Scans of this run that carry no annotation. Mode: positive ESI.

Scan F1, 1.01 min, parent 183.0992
m/z & 相対強度 (%) \\
113.0652 & 32 \\
113.9603 & 28 \\
120.0771 & 41 \\
141.9670 & 100 \\
147.9906 & 58 \\
159.9794 & 67 \\
160.9747 & 9 \\
165.0486 & 19 \\
165.1027 & 84 \\
169.0546 & 16 \\
177.9695 & 29 \\
178.0106 & 41 \\

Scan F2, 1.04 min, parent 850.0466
m/z & 相対強度 (%) \\
167.0839 & 9 \\
368.9652 & 9 \\
369.0339 & 9 \\
446.9770 & 8 \\
452.0359 & 9 \\
563.9554 & 15 \\
564.0757 & 10 \\
675.9729 & 12 \\
676.0051 & 10 \\
677.0163 & 14 \\
808.0103 & 100 \\
808.1094 & 28 \\
809.0036 & 18 \\
810.0323 & 9 \\

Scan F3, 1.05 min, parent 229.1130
m/z & 相対強度 (%) \\
94.8853 & 61 \\
116.0661 & 52 \\
128.1286 & 46 \\
149.1058 & 53 \\
156.0931 & 38 \\
159.1363 & 58 \\
159.9536 & 31 \\
183.1174 & 100 \\
184.0929 & 34 \\
189.1040 & 47 \\
204.9598 & 30 \\
208.0493 & 41 \\
211.0625 & 53 \\
211.1664 & 38 \\

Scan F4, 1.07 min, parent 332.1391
m/z & 相対強度 (%) \\
137.0614 & 13 \\
149.0654 & 100 \\
149.9279 & 3 \\
150.0453 & 11 \\
151.0713 & 6 \\
151.0907 & 12 \\
177.1233 & 12 \\
181.0552 & 14 \\
224.1144 & 10 \\
252.1310 & 6 \\
260.0541 & 16 \\
317.3236 & 7 \\
326.0873 & 10 \\

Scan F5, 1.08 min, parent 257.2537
m/z & 相対強度 (%) \\
95.0822 & 20 \\
109.1090 & 19 \\
115.0586 & 30 \\
125.1029 & 17 \\
133.0861 & 21 \\
160.0918 & 17 \\
177.1702 & 21 \\
178.0852 & 24 \\
211.0797 & 12 \\
215.9794 & 10 \\
222.0977 & 23 \\
227.1023 & 11 \\
239.0880 & 33 \\
257.2546 & 100 \\

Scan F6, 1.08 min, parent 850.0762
m/z & 相対強度 (%) \\
248.9201 & 6 \\
299.9238 & 12 \\
359.9507 & 7 \\
411.9418 & 9 \\
431.9514 & 6 \\
543.9516 & 12 \\
563.9573 & 10 \\
676.9823 & 7 \\
807.8267 & 22 \\
807.8954 & 17 \\
808.0112 & 100 \\
809.0219 & 9 \\
811.0173 & 8 \\
850.0752 & 17 \\

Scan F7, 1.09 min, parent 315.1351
m/z & 相対強度 (%) \\
95.0529 & 26 \\
101.0273 & 26 \\
116.0664 & 19 \\
129.0460 & 24 \\
149.0521 & 100 \\
150.0486 & 25 \\
155.9694 & 29 \\
185.1187 & 24 \\
231.1963 & 18 \\
251.2354 & 20 \\
267.1418 & 20 \\
268.2288 & 20 \\
281.1388 & 20 \\
297.2554 & 18 \\

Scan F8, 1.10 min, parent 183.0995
m/z & 相対強度 (%) \\
97.9668 & 6 \\
97.9783 & 5 \\
105.0316 & 8 \\
113.9653 & 6 \\
131.9709 & 4 \\
138.0501 & 7 \\
159.9704 & 16 \\
165.0755 & 6 \\
165.0975 & 5 \\
166.0838 & 7 \\
177.9743 & 14 \\
183.0981 & 100 \\

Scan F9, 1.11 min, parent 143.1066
m/z & 相対強度 (%) \\
85.0561 & 45 \\
108.0923 & 21 \\
125.0145 & 37 \\
125.0343 & 34 \\
125.0892 & 100 \\
125.9680 & 7 \\

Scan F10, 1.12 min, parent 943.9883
m/z & 相対強度 (%) \\
227.0812 & 57 \\
240.1403 & 100 \\
291.0782 & 43 \\
323.0741 & 95 \\
339.8593 & 53 \\
397.1348 & 31 \\
439.9667 & 76 \\
450.1684 & 59 \\
458.2580 & 61 \\
536.0802 & 61 \\
540.9650 & 40 \\
667.9168 & 41 \\
767.2193 & 56 \\
922.0482 & 43 \\

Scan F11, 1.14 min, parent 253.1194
m/z & 相対強度 (%) \\
97.1052 & 52 \\
111.1168 & 53 \\
118.0705 & 46 \\
129.0147 & 26 \\
149.1357 & 39 \\
153.1296 & 41 \\
162.0927 & 36 \\
166.0915 & 36 \\
176.0952 & 23 \\
180.1166 & 65 \\
195.1074 & 35 \\
236.1348 & 54 \\
237.1785 & 39 \\
237.2204 & 100 \\

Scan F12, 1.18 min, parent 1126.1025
m/z & 相対強度 (%) \\
188.0724 & 31 \\
189.0744 & 9 \\
205.0961 & 100 \\
206.1001 & 21 \\
922.0159 & 21 \\
923.0231 & 4 \\

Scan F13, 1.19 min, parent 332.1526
m/z & 相対強度 (%) \\
130.0621 & 8 \\
133.0931 & 9 \\
149.0392 & 9 \\
149.0615 & 100 \\
150.0658 & 17 \\
167.0688 & 9 \\
175.1239 & 9 \\
183.1184 & 8 \\
187.0595 & 9 \\
285.0790 & 12 \\
286.1087 & 10 \\
315.1324 & 9 \\
315.2710 & 11 \\
332.1546 & 11 \\

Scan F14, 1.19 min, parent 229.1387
m/z & 相対強度 (%) \\
116.0549 & 57 \\
117.0865 & 40 \\
169.0532 & 36 \\
169.0815 & 62 \\
183.0945 & 36 \\
183.1152 & 100 \\
184.1023 & 45 \\
184.1286 & 39 \\
185.1333 & 33 \\
186.1092 & 33 \\
209.1731 & 44 \\
211.1136 & 51 \\
213.1572 & 35 \\
227.1751 & 37 \\

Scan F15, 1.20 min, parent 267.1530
m/z & 相対強度 (%) \\
111.0732 & 95 \\
163.1510 & 95 \\
166.1005 & 53 \\
189.1504 & 69 \\
191.0966 & 79 \\
207.0606 & 92 \\
209.1299 & 61 \\
219.0461 & 77 \\
221.1150 & 83 \\
247.2652 & 59 \\
249.0855 & 100 \\
249.1702 & 67 \\
250.0676 & 96 \\
265.1375 & 60 \\

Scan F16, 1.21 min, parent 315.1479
m/z & 相対強度 (%) \\
91.0715 & 19 \\
149.0580 & 100 \\
169.0474 & 26 \\
179.0603 & 27 \\
186.0491 & 22 \\
223.1958 & 19 \\
229.1229 & 22 \\
238.1722 & 23 \\
241.1479 & 31 \\
253.2090 & 19 \\
287.0325 & 20 \\
313.0504 & 30 \\
313.3374 & 26 \\
315.1513 & 31 \\

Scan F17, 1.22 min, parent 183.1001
m/z & 相対強度 (%) \\
93.0765 & 44 \\
97.9813 & 35 \\
101.0680 & 53 \\
136.1067 & 34 \\
141.9447 & 57 \\
141.9775 & 47 \\
154.0820 & 27 \\
154.1144 & 9 \\
159.9481 & 29 \\
159.9838 & 100 \\
165.0960 & 55 \\
170.0701 & 26 \\
177.9529 & 32 \\

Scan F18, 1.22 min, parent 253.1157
m/z & 相対強度 (%) \\
111.0919 & 73 \\
115.0840 & 50 \\
120.0924 & 73 \\
149.1419 & 48 \\
166.1077 & 100 \\
176.1470 & 51 \\
182.0847 & 57 \\
199.1737 & 42 \\
207.0461 & 52 \\
207.1231 & 44 \\
212.0716 & 47 \\
231.1048 & 60 \\
235.1139 & 52 \\
235.2166 & 83 \\

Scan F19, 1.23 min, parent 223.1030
m/z & 相対強度 (%) \\
97.1053 & 49 \\
159.9565 & 61 \\
166.0863 & 100 \\
178.1065 & 49 \\
183.0775 & 49 \\
191.0243 & 22 \\
207.0821 & 52 \\

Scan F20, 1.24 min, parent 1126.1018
m/z & 相対強度 (%) \\
188.0710 & 69 \\
189.0747 & 8 \\
205.0959 & 100 \\
206.0987 & 14 \\
922.0058 & 25 \\
923.0329 & 9 \\

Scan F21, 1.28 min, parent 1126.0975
m/z & 相対強度 (%) \\
188.0714 & 42 \\
189.0725 & 6 \\
205.0964 & 100 \\
206.0985 & 8 \\
922.0074 & 26 \\
923.0002 & 5 \\

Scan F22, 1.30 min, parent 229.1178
m/z & 相対強度 (%) \\
97.9636 & 12 \\
116.0720 & 53 \\
118.0869 & 22 \\
132.1040 & 14 \\
151.0372 & 18 \\
167.1336 & 12 \\
169.0815 & 15 \\
183.1158 & 34 \\
186.1051 & 11 \\
201.9154 & 4 \\
204.9586 & 10 \\
211.1010 & 20 \\
226.0812 & 10 \\
229.1147 & 100 \\

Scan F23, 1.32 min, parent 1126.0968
m/z & 相対強度 (%) \\
188.0696 & 48 \\
189.0709 & 9 \\
205.0961 & 100 \\
206.1015 & 11 \\
922.0193 & 38 \\
923.0135 & 5 \\

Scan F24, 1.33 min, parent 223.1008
m/z & 相対強度 (%) \\
120.0742 & 24 \\
151.0461 & 17 \\
166.0889 & 42 \\
168.1496 & 20 \\
195.1196 & 14 \\
201.0042 & 15 \\
208.1328 & 11 \\
223.0975 & 100 \\

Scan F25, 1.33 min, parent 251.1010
m/z & 相対強度 (%) \\
133.0631 & 66 \\
133.9671 & 67 \\
215.1803 & 100 \\
216.1512 & 72 \\
229.1156 & 76 \\
232.1358 & 58 \\
234.1171 & 79 \\

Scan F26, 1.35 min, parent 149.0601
m/z & 相対強度 (%) \\
89.0597 & 15 \\
122.0622 & 5 \\
131.9767 & 12 \\
149.0574 & 100 \\

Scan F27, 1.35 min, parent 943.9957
m/z & 相対強度 (%) \\
210.0533 & 11 \\
249.0761 & 8 \\
251.1300 & 10 \\
299.1256 & 8 \\
344.1045 & 11 \\
431.2794 & 8 \\
497.0441 & 7 \\
544.9630 & 8 \\
551.1336 & 4 \\
588.8738 & 4 \\
664.3405 & 8 \\
762.0381 & 4 \\
793.0057 & 6 \\
943.9906 & 100 \\

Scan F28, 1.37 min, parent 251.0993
m/z & 相対強度 (%) \\
109.0297 & 51 \\
109.1011 & 100 \\
117.0863 & 46 \\
199.0806 & 13 \\
224.1774 & 57 \\

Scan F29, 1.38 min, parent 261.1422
m/z & 相対強度 (%) \\
132.1128 & 30 \\
145.0930 & 5 \\
170.1156 & 8 \\
175.0017 & 6 \\
187.0934 & 5 \\
198.0802 & 5 \\
198.1263 & 5 \\
202.1246 & 5 \\
218.1673 & 8 \\
227.1618 & 6 \\
243.1164 & 7 \\
243.1818 & 5 \\
244.1381 & 6 \\
261.1415 & 100 \\

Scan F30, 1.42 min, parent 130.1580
m/z & 相対強度 (%) \\
87.0478 & 40 \\
110.9774 & 23 \\
130.1584 & 100 \\

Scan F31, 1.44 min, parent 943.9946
m/z & 相対強度 (%) \\
225.1087 & 11 \\
369.2928 & 3 \\
382.9886 & 10 \\
400.0796 & 4 \\
447.1065 & 3 \\
453.1314 & 9 \\
475.1443 & 4 \\
485.1920 & 9 \\
621.1069 & 5 \\
652.1725 & 17 \\
686.0211 & 6 \\
688.1862 & 10 \\
836.3547 & 11 \\
943.9878 & 100 \\

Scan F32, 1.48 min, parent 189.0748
m/z & 相対強度 (%) \\
99.0458 & 71 \\
118.0608 & 40 \\
146.0590 & 100 \\
147.0646 & 47 \\
189.0729 & 28 \\

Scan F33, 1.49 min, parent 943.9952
m/z & 相対強度 (%) \\
174.0107 & 9 \\
251.0691 & 9 \\
255.1199 & 13 \\
256.9034 & 7 \\
269.1243 & 8 \\
276.1219 & 9 \\
347.1095 & 13 \\
444.0190 & 7 \\
447.0302 & 8 \\
564.0939 & 8 \\
584.1167 & 8 \\
720.9805 & 9 \\
725.0760 & 7 \\
943.9917 & 100 \\

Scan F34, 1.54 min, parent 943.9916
m/z & 相対強度 (%) \\
273.0239 & 8 \\
436.1489 & 8 \\
467.0303 & 10 \\
499.0321 & 8 \\
501.1786 & 10 \\
550.7412 & 8 \\
552.2199 & 12 \\
647.4889 & 9 \\
654.4132 & 12 \\
750.8232 & 10 \\
789.9678 & 8 \\
940.3480 & 10 \\
942.0421 & 8 \\
943.9929 & 100 \\

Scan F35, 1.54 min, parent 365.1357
m/z & 相対強度 (%) \\
170.0582 & 27 \\
175.0246 & 27 \\
188.0708 & 25 \\
191.1207 & 23 \\
205.0998 & 26 \\
215.0656 & 34 \\
230.1556 & 30 \\
236.1134 & 27 \\
265.1366 & 23 \\
303.1362 & 25 \\
305.1500 & 23 \\
319.2059 & 31 \\
363.1857 & 27 \\
365.1396 & 100 \\

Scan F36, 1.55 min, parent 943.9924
m/z & 相対強度 (%) \\
204.0837 & 10 \\
225.0198 & 7 \\
383.0918 & 6 \\
421.1065 & 4 \\
448.7923 & 10 \\
474.9802 & 5 \\
479.0470 & 7 \\
503.0218 & 5 \\
527.4073 & 4 \\
678.0192 & 9 \\
743.1957 & 4 \\
856.1129 & 4 \\
928.4313 & 5 \\
943.9911 & 100 \\

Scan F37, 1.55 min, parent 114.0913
m/z & 相対強度 (%) \\
114.0221 & 4 \\
114.0512 & 24 \\
114.0912 & 100 \\

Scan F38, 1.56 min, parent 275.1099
m/z & 相対強度 (%) \\
105.0552 & 24 \\
134.0445 & 20 \\
182.9902 & 22 \\
202.0816 & 22 \\
203.1815 & 26 \\
214.9975 & 27 \\
218.0888 & 19 \\
230.1660 & 33 \\
232.1122 & 22 \\
273.1668 & 9 \\
275.1085 & 100 \\

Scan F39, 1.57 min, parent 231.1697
m/z & 相対強度 (%) \\
86.0982 & 18 \\
93.0750 & 11 \\
117.0754 & 16 \\
119.0992 & 15 \\
134.0948 & 17 \\
160.1390 & 16 \\
184.1246 & 24 \\
185.1645 & 16 \\
186.1084 & 11 \\
195.1045 & 9 \\
215.1619 & 9 \\
231.1676 & 100 \\

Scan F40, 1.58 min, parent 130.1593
m/z & 相対強度 (%) \\
88.9516 & 8 \\
102.9716 & 15 \\
130.1579 & 100 \\

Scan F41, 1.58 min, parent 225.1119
m/z & 相対強度 (%) \\
105.0311 & 64 \\
149.0954 & 60 \\
153.1281 & 85 \\
158.0957 & 100 \\
182.9604 & 43 \\
183.0916 & 57 \\
189.0715 & 65 \\
208.1131 & 73 \\
209.1531 & 84 \\

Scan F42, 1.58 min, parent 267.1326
m/z & 相対強度 (%) \\
95.0832 & 11 \\
97.1074 & 16 \\
147.0114 & 11 \\
191.0027 & 15 \\
206.1539 & 12 \\
207.1095 & 12 \\
213.1277 & 12 \\
224.1696 & 18 \\
230.1921 & 10 \\
231.1368 & 13 \\
249.1454 & 11 \\
251.1949 & 12 \\
265.1438 & 9 \\
267.1293 & 100 \\

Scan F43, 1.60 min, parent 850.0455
m/z & 相対強度 (%) \\
228.9282 & 5 \\
371.8569 & 5 \\
411.9458 & 7 \\
431.9439 & 5 \\
451.9456 & 6 \\
523.9433 & 5 \\
563.9728 & 9 \\
651.0138 & 4 \\
655.9691 & 6 \\
675.9769 & 10 \\
676.9740 & 7 \\
808.0034 & 100 \\
809.0040 & 21 \\
850.0457 & 36 \\

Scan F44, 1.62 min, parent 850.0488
m/z & 相対強度 (%) \\
162.9638 & 4 \\
322.0175 & 4 \\
402.4886 & 4 \\
409.1000 & 5 \\
411.9386 & 8 \\
425.0895 & 6 \\
439.1971 & 4 \\
563.9698 & 6 \\
675.9781 & 21 \\
676.9666 & 6 \\
808.0032 & 100 \\
808.9819 & 5 \\
809.0239 & 7 \\
850.0520 & 32 \\

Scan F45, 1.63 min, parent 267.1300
m/z & 相対強度 (%) \\
161.0933 & 8 \\
178.1700 & 16 \\
183.1350 & 10 \\
207.0563 & 14 \\
209.1077 & 3 \\
240.2347 & 18 \\
244.9644 & 9 \\
245.0494 & 5 \\
248.2010 & 3 \\
249.1153 & 11 \\
249.1490 & 6 \\
265.2600 & 8 \\
267.1308 & 100 \\

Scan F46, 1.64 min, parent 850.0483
m/z & 相対強度 (%) \\
167.9414 & 3 \\
245.9344 & 4 \\
299.9251 & 3 \\
348.9763 & 4 \\
431.9453 & 4 \\
432.9409 & 3 \\
563.9872 & 5 \\
675.9496 & 6 \\
676.9809 & 4 \\
808.0060 & 100 \\
808.9951 & 16 \\
850.0499 & 20 \\

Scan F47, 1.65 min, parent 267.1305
m/z & 相対強度 (%) \\
95.0870 & 11 \\
97.1009 & 15 \\
120.0776 & 11 \\
129.0982 & 11 \\
141.1614 & 20 \\
167.0683 & 12 \\
169.1931 & 11 \\
181.0935 & 15 \\
182.9941 & 18 \\
183.0994 & 12 \\
209.1229 & 9 \\
213.0948 & 7 \\
251.1894 & 16 \\
267.1313 & 100 \\

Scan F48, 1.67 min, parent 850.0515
m/z & 相対強度 (%) \\
173.9912 & 5 \\
239.9655 & 6 \\
245.9427 & 11 \\
247.9358 & 8 \\
299.9178 & 5 \\
391.9352 & 9 \\
523.9421 & 5 \\
583.9719 & 6 \\
655.9854 & 7 \\
675.9977 & 6 \\
808.0013 & 100 \\
809.0042 & 13 \\
811.0047 & 5 \\
850.0441 & 37 \\

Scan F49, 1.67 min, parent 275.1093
m/z & 相対強度 (%) \\
96.0645 & 9 \\
139.0336 & 11 \\
175.1057 & 10 \\
179.1089 & 11 \\
190.9977 & 8 \\
202.0884 & 8 \\
230.1284 & 12 \\
235.0871 & 7 \\
257.1393 & 9 \\
257.2471 & 6 \\
259.1245 & 7 \\
275.1105 & 100 \\

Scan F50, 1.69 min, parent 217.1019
m/z & 相対強度 (%) \\
144.0785 & 26 \\
154.9945 & 30 \\
170.1505 & 18 \\
172.0745 & 21 \\
172.0987 & 15 \\
173.0882 & 18 \\
183.1047 & 77 \\
199.1227 & 18 \\
199.1376 & 27 \\
200.0959 & 25 \\
201.0771 & 31 \\
201.1157 & 17 \\
202.1030 & 15 \\
217.1054 & 100 \\

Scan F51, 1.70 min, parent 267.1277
m/z & 相対強度 (%) \\
83.0874 & 46 \\
129.0882 & 100 \\
130.0598 & 63 \\
153.1254 & 42 \\
163.0048 & 40 \\
171.0127 & 63 \\
173.0765 & 54 \\
174.1094 & 48 \\
217.1953 & 46 \\
223.1198 & 46 \\
231.1205 & 39 \\
248.1630 & 60 \\
250.1533 & 45 \\
265.1011 & 57 \\

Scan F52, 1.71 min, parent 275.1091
m/z & 相対強度 (%) \\
91.0392 & 10 \\
113.0214 & 10 \\
157.0561 & 16 \\
162.0424 & 16 \\
203.0976 & 13 \\
215.1401 & 16 \\
230.1423 & 13 \\
232.9899 & 11 \\
238.2268 & 11 \\
239.0901 & 10 \\
241.1503 & 11 \\
259.1083 & 17 \\
273.2614 & 12 \\
275.1116 & 100 \\

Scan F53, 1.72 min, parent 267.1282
m/z & 相対強度 (%) \\
111.0784 & 14 \\
181.1776 & 11 \\
189.1248 & 8 \\
193.1157 & 10 \\
208.0660 & 12 \\
209.0709 & 10 \\
227.2042 & 11 \\
227.2362 & 10 \\
245.1028 & 9 \\
248.2367 & 8 \\
251.2316 & 15 \\
262.9972 & 13 \\
265.1385 & 10 \\
267.1319 & 100 \\

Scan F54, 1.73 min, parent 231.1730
m/z & 相対強度 (%) \\
132.1020 & 3 \\
133.1093 & 3 \\
153.0982 & 2 \\
157.1737 & 2 \\
159.0811 & 3 \\
170.1183 & 2 \\
179.1066 & 2 \\
185.1755 & 2 \\
213.0868 & 1 \\
213.1306 & 2 \\
213.1601 & 5 \\
229.1628 & 2 \\
231.1734 & 100 \\

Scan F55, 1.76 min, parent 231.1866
m/z & 相対強度 (%) \\
83.0437 & 4 \\
86.1047 & 8 \\
97.0786 & 5 \\
116.0744 & 6 \\
130.0958 & 4 \\
132.0968 & 5 \\
132.1163 & 7 \\
133.0969 & 5 \\
185.1608 & 8 \\
186.1848 & 5 \\
195.1029 & 4 \\
197.1128 & 5 \\
197.1389 & 4 \\
231.1866 & 100 \\

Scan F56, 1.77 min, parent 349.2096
m/z & 相対強度 (%) \\
154.0612 & 27 \\
178.1398 & 30 \\
182.0851 & 27 \\
183.0398 & 27 \\
185.0811 & 100 \\
185.1481 & 32 \\
199.1047 & 28 \\
200.1068 & 28 \\
218.1575 & 24 \\
265.1780 & 28 \\
277.1245 & 26 \\
286.1441 & 25 \\
330.2205 & 25 \\
332.0643 & 28 \\

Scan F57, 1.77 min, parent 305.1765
m/z & 相対強度 (%) \\
121.1046 & 54 \\
137.0638 & 96 \\
139.0630 & 48 \\
151.0463 & 55 \\
169.1538 & 100 \\
178.9964 & 44 \\
257.0866 & 44 \\
263.0760 & 62 \\
275.1176 & 37 \\
283.0483 & 61 \\
287.1197 & 49 \\
289.1817 & 56 \\
303.0987 & 79 \\
303.1435 & 50 \\

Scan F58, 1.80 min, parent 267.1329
m/z & 相対強度 (%) \\
131.0808 & 56 \\
136.0569 & 59 \\
165.0833 & 62 \\
172.1202 & 63 \\
174.0908 & 43 \\
189.1253 & 58 \\
207.1058 & 87 \\
219.1475 & 77 \\
227.8710 & 76 \\
233.0722 & 100 \\
240.1291 & 52 \\
245.0472 & 76 \\
249.1418 & 88 \\
265.2095 & 52 \\

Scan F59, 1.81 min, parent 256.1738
m/z & 相対強度 (%) \\
87.0506 & 5 \\
89.0601 & 4 \\
95.0872 & 4 \\
133.0840 & 6 \\
157.1240 & 5 \\
163.1144 & 5 \\
177.0909 & 4 \\
181.1579 & 3 \\
193.0219 & 5 \\
197.0820 & 5 \\
220.2194 & 5 \\
238.1412 & 4 \\
239.1504 & 100 \\
240.1473 & 13 \\

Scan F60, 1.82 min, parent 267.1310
m/z & 相対強度 (%) \\
112.0843 & 11 \\
141.0901 & 8 \\
149.0958 & 13 \\
155.1113 & 14 \\
180.0659 & 10 \\
189.0850 & 10 \\
193.1288 & 13 \\
207.0671 & 9 \\
208.1025 & 8 \\
241.0812 & 12 \\
248.1268 & 11 \\
250.1508 & 8 \\
253.1079 & 10 \\
267.1323 & 100 \\

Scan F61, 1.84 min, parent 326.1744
m/z & 相対強度 (%) \\
89.0629 & 66 \\
95.0835 & 83 \\
102.0610 & 55 \\
133.0845 & 71 \\
166.0871 & 69 \\
177.1140 & 100 \\
189.1690 & 61 \\
223.0991 & 55 \\
242.1461 & 62 \\
247.1481 & 55 \\
280.1721 & 82 \\
281.1731 & 65 \\
285.2892 & 53 \\
292.2266 & 55 \\

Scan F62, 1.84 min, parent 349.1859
m/z & 相対強度 (%) \\
105.0736 & 13 \\
110.0745 & 7 \\
133.0989 & 8 \\
143.0984 & 8 \\
165.1074 & 9 \\
185.0772 & 43 \\
185.1557 & 8 \\
216.0741 & 7 \\
221.0907 & 6 \\
311.1201 & 11 \\
311.1685 & 8 \\
333.2870 & 7 \\
347.1163 & 6 \\
349.1871 & 100 \\

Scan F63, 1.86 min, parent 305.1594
m/z & 相対強度 (%) \\
93.0355 & 57 \\
98.0352 & 57 \\
137.0583 & 100 \\
139.0556 & 82 \\
144.0797 & 58 \\
154.0729 & 67 \\
156.0807 & 64 \\
166.0887 & 68 \\
201.1223 & 50 \\
231.1309 & 67 \\
252.1362 & 85 \\
253.1684 & 93 \\
289.2814 & 68 \\
303.3255 & 54 \\

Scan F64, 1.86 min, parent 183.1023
m/z & 相対強度 (%) \\
93.0660 & 8 \\
95.0838 & 12 \\
101.0681 & 16 \\
108.0880 & 11 \\
110.0687 & 13 \\
123.0734 & 14 \\
127.0691 & 15 \\
136.0638 & 8 \\
137.1026 & 19 \\
138.1029 & 14 \\
159.9701 & 49 \\
165.0924 & 24 \\
177.9726 & 22 \\
183.1036 & 100 \\

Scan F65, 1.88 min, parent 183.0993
m/z & 相対強度 (%) \\
93.0636 & 18 \\
97.9765 & 22 \\
113.9597 & 19 \\
125.0533 & 12 \\
127.1019 & 23 \\
131.9856 & 30 \\
140.1141 & 20 \\
159.9644 & 25 \\
165.0916 & 100 \\
167.1140 & 20 \\
177.9831 & 22 \\

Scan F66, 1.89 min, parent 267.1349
m/z & 相対強度 (%) \\
116.0726 & 7 \\
147.0459 & 5 \\
157.1333 & 9 \\
203.0595 & 6 \\
207.1658 & 9 \\
223.1998 & 7 \\
239.0396 & 6 \\
246.0529 & 5 \\
247.1344 & 6 \\
249.1650 & 9 \\
249.1890 & 6 \\
260.2112 & 8 \\
265.2613 & 6 \\
267.1318 & 100 \\

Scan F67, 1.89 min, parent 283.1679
m/z & 相対強度 (%) \\
85.0984 & 46 \\
117.0571 & 58 \\
127.1461 & 100 \\
137.1306 & 36 \\
149.0840 & 45 \\
151.1512 & 41 \\
178.1156 & 50 \\
195.1168 & 50 \\
212.1579 & 41 \\
224.0622 & 42 \\
225.2169 & 44 \\
234.9941 & 51 \\
237.1083 & 47 \\
265.2610 & 54 \\

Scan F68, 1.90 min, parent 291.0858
m/z & 相対強度 (%) \\
96.0513 & 11 \\
119.0511 & 11 \\
123.0449 & 22 \\
139.0408 & 100 \\
140.0447 & 12 \\
148.0526 & 13 \\
165.0581 & 45 \\
169.0532 & 17 \\
172.0647 & 10 \\
179.0717 & 12 \\
188.0646 & 11 \\
205.0816 & 15 \\
274.0842 & 11 \\
291.0894 & 86 \\

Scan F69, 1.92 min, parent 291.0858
m/z & 相対強度 (%) \\
123.0452 & 68 \\
139.0399 & 92 \\
147.0436 & 14 \\
165.0549 & 36 \\
167.1549 & 10 \\
179.0743 & 15 \\
199.0876 & 13 \\
207.0641 & 21 \\
208.0656 & 11 \\
252.2016 & 11 \\
257.1432 & 20 \\
273.2438 & 10 \\
289.1378 & 12 \\
291.0894 & 100 \\

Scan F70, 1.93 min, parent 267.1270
m/z & 相対強度 (%) \\
95.0821 & 9 \\
156.0725 & 13 \\
163.1120 & 7 \\
165.0969 & 12 \\
177.0545 & 12 \\
177.1626 & 13 \\
179.0735 & 7 \\
184.0629 & 7 \\
207.1012 & 18 \\
209.0872 & 10 \\
233.2199 & 7 \\
235.2062 & 7 \\
265.1584 & 13 \\
267.1258 & 100 \\

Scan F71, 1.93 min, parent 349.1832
m/z & 相対強度 (%) \\
127.0410 & 30 \\
135.0753 & 37 \\
154.0557 & 46 \\
175.1116 & 29 \\
185.0843 & 100 \\
186.0950 & 28 \\
187.1058 & 39 \\
199.1705 & 37 \\
205.0932 & 44 \\
227.0912 & 29 \\
255.0240 & 30 \\
313.1756 & 35 \\
317.2098 & 32 \\
326.1453 & 31 \\

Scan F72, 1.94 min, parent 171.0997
m/z & 相対強度 (%) \\
112.0731 & 3 \\
144.1036 & 7 \\
154.0954 & 14 \\
171.0972 & 100 \\

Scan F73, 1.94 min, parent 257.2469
m/z & 相対強度 (%) \\
83.0897 & 12 \\
101.0596 & 15 \\
115.0697 & 11 \\
141.0974 & 13 \\
159.1028 & 12 \\
163.0775 & 14 \\
174.1552 & 9 \\
182.0897 & 10 \\
222.0791 & 13 \\
239.1190 & 10 \\
239.1495 & 10 \\
240.1062 & 12 \\
241.1569 & 13 \\
257.2502 & 100 \\

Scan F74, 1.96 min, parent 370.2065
m/z & 相対強度 (%) \\
79.0238 & 21 \\
110.0690 & 15 \\
130.0894 & 18 \\
133.0823 & 15 \\
156.0737 & 100 \\
166.0351 & 22 \\
171.0983 & 30 \\
205.0766 & 17 \\
270.1094 & 17 \\
277.0835 & 15 \\
285.0140 & 22 \\
318.2045 & 16 \\
319.1430 & 21 \\
352.2440 & 16 \\

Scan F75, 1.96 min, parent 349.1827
m/z & 相対強度 (%) \\
183.1132 & 7 \\
185.0819 & 17 \\
200.0464 & 7 \\
201.0842 & 6 \\
207.0135 & 6 \\
233.1149 & 5 \\
247.1719 & 7 \\
267.1457 & 5 \\
285.0497 & 6 \\
291.1701 & 5 \\
332.1868 & 9 \\
333.1440 & 10 \\
347.2052 & 9 \\
349.1789 & 100 \\

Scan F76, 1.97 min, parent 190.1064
m/z & 相対強度 (%) \\
118.0882 & 20 \\
133.0493 & 18 \\
144.1015 & 100 \\
145.1028 & 5 \\
167.9744 & 17 \\
172.1032 & 36 \\
172.1267 & 15 \\
173.0834 & 17 \\
173.0987 & 15 \\
173.1168 & 21 \\
174.0780 & 9 \\

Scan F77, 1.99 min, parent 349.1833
m/z & 相対強度 (%) \\
149.1205 & 13 \\
153.0545 & 15 \\
154.0579 & 16 \\
156.0740 & 19 \\
185.0812 & 100 \\
186.0876 & 49 \\
209.0806 & 17 \\
242.0735 & 11 \\
266.0933 & 12 \\
276.0866 & 23 \\
282.0855 & 13 \\
293.1388 & 14 \\
315.1304 & 12 \\
331.1788 & 12 \\

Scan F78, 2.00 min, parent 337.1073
m/z & 相対強度 (%) \\
163.0871 & 74 \\
169.0966 & 73 \\
177.1433 & 66 \\
192.0623 & 63 \\
197.0373 & 77 \\
265.1446 & 65 \\
267.0067 & 90 \\
272.1646 & 63 \\
277.1417 & 83 \\
278.1120 & 72 \\
278.1705 & 100 \\
318.1336 & 79 \\
319.1601 & 94 \\
335.1714 & 89 \\

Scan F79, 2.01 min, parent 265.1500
m/z & 相対強度 (%) \\
99.0444 & 10 \\
120.0792 & 34 \\
129.0743 & 14 \\
136.0801 & 13 \\
149.0626 & 10 \\
154.0563 & 11 \\
160.1185 & 9 \\
175.1232 & 12 \\
183.0995 & 12 \\
207.0955 & 11 \\
247.2399 & 10 \\
249.1113 & 8 \\
263.1299 & 15 \\
265.1500 & 100 \\

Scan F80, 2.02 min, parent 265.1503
m/z & 相対強度 (%) \\
120.0806 & 27 \\
121.0663 & 11 \\
137.0688 & 14 \\
166.0917 & 15 \\
175.1116 & 15 \\
221.2278 & 11 \\
222.9958 & 11 \\
234.9822 & 14 \\
235.1337 & 13 \\
237.1346 & 14 \\
239.1461 & 13 \\
247.1324 & 22 \\
248.1719 & 12 \\
265.1498 & 100 \\

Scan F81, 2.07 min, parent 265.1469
m/z & 相対強度 (%) \\
131.0912 & 13 \\
139.0470 & 18 \\
165.0926 & 17 \\
166.0817 & 26 \\
173.0903 & 11 \\
177.0469 & 11 \\
177.0922 & 12 \\
181.0427 & 11 \\
188.1160 & 11 \\
217.1138 & 15 \\
219.1463 & 15 \\
228.1264 & 11 \\
247.1345 & 40 \\
265.1446 & 100 \\

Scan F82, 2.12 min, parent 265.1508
m/z & 相対強度 (%) \\
111.0770 & 11 \\
120.0836 & 8 \\
123.1160 & 8 \\
127.0807 & 8 \\
166.0835 & 29 \\
166.1068 & 8 \\
176.0881 & 8 \\
187.0759 & 8 \\
191.0846 & 10 \\
203.1382 & 9 \\
230.1448 & 8 \\
247.1372 & 10 \\
249.1403 & 8 \\
265.1522 & 100 \\

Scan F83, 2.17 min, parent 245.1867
m/z & 相対強度 (%) \\
86.0972 & 31 \\
124.0463 & 18 \\
132.1016 & 36 \\
140.0808 & 17 \\
151.1020 & 13 \\
169.1212 & 18 \\
181.0878 & 32 \\
185.1026 & 17 \\
198.1248 & 23 \\
209.1064 & 15 \\
211.1065 & 15 \\
211.1366 & 59 \\
227.1101 & 33 \\
245.1893 & 100 \\

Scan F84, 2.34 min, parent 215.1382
m/z & 相対強度 (%) \\
86.0975 & 15 \\
95.0901 & 12 \\
97.0624 & 10 \\
116.0741 & 13 \\
119.0873 & 11 \\
154.1184 & 13 \\
155.1107 & 9 \\
173.0818 & 11 \\
173.1432 & 13 \\
187.1105 & 14 \\
189.1247 & 12 \\
196.1328 & 12 \\
208.0081 & 19 \\
215.1415 & 100 \\

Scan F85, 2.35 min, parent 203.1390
m/z & 相対強度 (%) \\
85.0417 & 8 \\
99.0818 & 7 \\
135.9667 & 8 \\
142.1187 & 8 \\
157.0517 & 6 \\
158.1076 & 9 \\
167.0803 & 12 \\
167.1401 & 5 \\
169.0913 & 7 \\
177.0547 & 7 \\
186.0399 & 8 \\
187.0728 & 7 \\
187.0960 & 31 \\
203.1389 & 100 \\

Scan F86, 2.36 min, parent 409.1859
m/z & 相対強度 (%) \\
135.0806 & 10 \\
167.0260 & 12 \\
193.1235 & 11 \\
211.0943 & 21 \\
233.1660 & 15 \\
255.1260 & 12 \\
261.1621 & 15 \\
349.1843 & 16 \\
355.1010 & 10 \\
371.0721 & 11 \\
376.0674 & 12 \\
407.0865 & 17 \\
407.1874 & 87 \\
409.1827 & 100 \\

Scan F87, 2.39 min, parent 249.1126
m/z & 相対強度 (%) \\
99.0453 & 25 \\
99.0796 & 10 \\
159.0874 & 11 \\
191.1357 & 11 \\
201.0955 & 13 \\
203.0675 & 13 \\
204.0717 & 10 \\
212.1345 & 15 \\
213.1107 & 11 \\
219.0189 & 9 \\
231.0170 & 11 \\
232.1245 & 14 \\
237.8156 & 11 \\
249.1143 & 100 \\

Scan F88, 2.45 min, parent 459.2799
m/z & 相対強度 (%) \\
89.0592 & 10 \\
133.0517 & 16 \\
133.0866 & 48 \\
149.0578 & 24 \\
173.0957 & 15 \\
177.1117 & 10 \\
209.1191 & 20 \\
233.0846 & 9 \\
233.1158 & 10 \\
245.1188 & 12 \\
263.1300 & 17 \\
283.1750 & 10 \\
353.2189 & 10 \\
459.2807 & 100 \\

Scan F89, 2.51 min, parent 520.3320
m/z & 相対強度 (%) \\
87.0472 & 8 \\
89.0615 & 9 \\
133.0869 & 18 \\
149.1028 & 10 \\
177.1067 & 16 \\
215.1347 & 11 \\
286.1803 & 12 \\
357.1327 & 8 \\
359.1038 & 8 \\
403.1890 & 9 \\
459.2820 & 9 \\
503.3086 & 53 \\
504.3090 & 11 \\
520.3248 & 100 \\

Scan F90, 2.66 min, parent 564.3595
m/z & 相対強度 (%) \\
89.0619 & 10 \\
133.0871 & 16 \\
167.0725 & 10 \\
177.1115 & 14 \\
191.0951 & 6 \\
233.1180 & 7 \\
249.0601 & 6 \\
279.1312 & 7 \\
296.1557 & 7 \\
459.2777 & 6 \\
547.3285 & 64 \\
548.3497 & 8 \\
550.3433 & 7 \\
564.3656 & 100 \\

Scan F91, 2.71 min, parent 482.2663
m/z & 相対強度 (%) \\
120.0704 & 19 \\
142.0892 & 17 \\
171.0878 & 17 \\
181.0512 & 85 \\
208.1056 & 25 \\
211.1284 & 23 \\
249.1149 & 36 \\
285.1318 & 17 \\
309.1758 & 17 \\
321.1347 & 23 \\
329.0667 & 17 \\
463.2393 & 22 \\
480.2252 & 22 \\
482.2629 & 100 \\

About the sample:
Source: Homo sapiens
MS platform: maXis
Preparation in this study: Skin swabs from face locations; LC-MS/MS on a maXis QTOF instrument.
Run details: treatment: Colgate facial cleanser; material: facial skin swab; time: day 1, 4 hours after first use
Project: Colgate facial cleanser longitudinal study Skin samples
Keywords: Facial cleanser, skin, temporal
